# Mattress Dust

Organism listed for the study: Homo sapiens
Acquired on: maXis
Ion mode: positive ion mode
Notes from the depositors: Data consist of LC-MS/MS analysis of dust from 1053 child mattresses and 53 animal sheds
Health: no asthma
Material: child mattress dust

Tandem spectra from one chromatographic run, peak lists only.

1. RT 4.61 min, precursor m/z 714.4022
Very strong: 714.4008
Medium: 166.0901 133.0852
Weak: 712.3948 711.8783 711.4052 188.1024 177.1119 144.0771

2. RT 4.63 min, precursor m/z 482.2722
Very strong: 467.2565 233.0659 218.0952 177.1127 144.0765 133.0893
Strong: 437.2346 317.1371 277.0981 240.1124 207.0491 188.0993 174.0708 166.0924 152.0579

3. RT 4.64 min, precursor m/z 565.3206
Very strong: 565.3170
Medium: 562.2480 537.2896 525.2842 437.2310 375.2006 144.0750
Weak: 551.2976 233.0657 166.0890

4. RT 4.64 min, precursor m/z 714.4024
Very strong: 714.3994
Medium: 261.1194 166.0896 155.0974 144.0741 102.0673

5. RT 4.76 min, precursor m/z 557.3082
Very strong: 557.3046
Strong: 555.6379 555.3031
Medium: 482.2740 277.0992 233.0661 196.0885 177.1129 167.0962 166.0893 144.0757 139.0317 133.0873

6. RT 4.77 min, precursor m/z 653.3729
Very strong: 653.3715

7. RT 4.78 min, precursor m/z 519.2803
Very strong: 519.2762
Weak: 517.2972

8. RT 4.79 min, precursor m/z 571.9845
Very strong: 571.9809
Strong: 570.3087 569.9802 166.0885
Medium: 233.0665 221.1402 188.1017 177.1085 144.0755 133.0861

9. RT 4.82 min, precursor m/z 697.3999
Very strong: 697.3976

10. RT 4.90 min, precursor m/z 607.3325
Very strong: 607.3304
Medium: 133.0878
Weak: 177.1123

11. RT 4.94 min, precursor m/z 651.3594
Very strong: 651.3559
Weak: 177.1119 166.0896 144.0766 133.0829

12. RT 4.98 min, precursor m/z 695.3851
Very strong: 695.3823
Medium: 166.0893 144.0771 133.0839
Weak: 177.1130

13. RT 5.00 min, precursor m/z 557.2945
Very strong: 557.2906
Medium: 233.0711

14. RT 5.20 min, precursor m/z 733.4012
Very strong: 733.3972

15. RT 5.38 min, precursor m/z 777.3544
Very strong: 777.3523
Weak: 473.1928

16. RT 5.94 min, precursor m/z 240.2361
Very strong: 183.1735
Strong: 184.1767 165.1630 109.1019 95.0874
Medium: 143.0005

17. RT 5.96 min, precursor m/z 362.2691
Very strong: 307.2716 240.2317
Strong: 262.2127
Medium: 355.2637 353.2466 314.2048 296.1886 241.2321 183.1734 126.0546

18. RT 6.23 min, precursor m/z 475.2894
Very strong: 475.2877
Medium: 204.0841 146.1236

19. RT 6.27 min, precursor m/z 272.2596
Very strong: 272.2580
Strong: 104.0703

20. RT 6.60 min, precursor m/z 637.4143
Very strong: 637.4141
Medium: 425.0640

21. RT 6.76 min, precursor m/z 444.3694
Very strong: 444.3669 307.2628
Strong: 325.2731 308.2656 99.0446
Medium: 400.1746 399.1700 326.2782 263.2364 245.2263 149.1320 147.1155 133.1026 121.1013 119.0840 109.1013 95.0861

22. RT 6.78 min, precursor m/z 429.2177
Very strong: 429.2161 326.3395
Strong: 341.1278 298.3091 146.1173 136.9216 118.0860
Medium: 359.1411 327.3417 323.1213 305.1072 299.3088 172.9410 154.9321 138.9187

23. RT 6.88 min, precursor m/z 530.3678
Very strong: 530.3650
Medium: 529.3476

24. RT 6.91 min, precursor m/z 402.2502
Very strong: 402.2488
Medium: 400.2939 136.9198

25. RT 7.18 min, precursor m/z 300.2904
Very strong: 300.2888
Strong: 104.0704

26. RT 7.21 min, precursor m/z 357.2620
Very strong: 357.2599
Medium: 338.3021 254.2480 135.1216

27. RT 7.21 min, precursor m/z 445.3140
Very strong: 445.3126
Medium: 325.2732
Weak: 443.1968 365.1394

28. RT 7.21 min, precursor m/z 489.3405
Very strong: 489.3382
Medium: 437.1870 421.1367 420.1802 419.1781 403.1208 401.1647
Weak: 383.1548 365.1376

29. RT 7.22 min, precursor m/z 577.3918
Very strong: 577.3904
Medium: 575.3925

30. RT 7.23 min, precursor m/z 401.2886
Very strong: 401.2858
Strong: 399.1786
Medium: 142.9368
Weak: 399.3105 319.2288
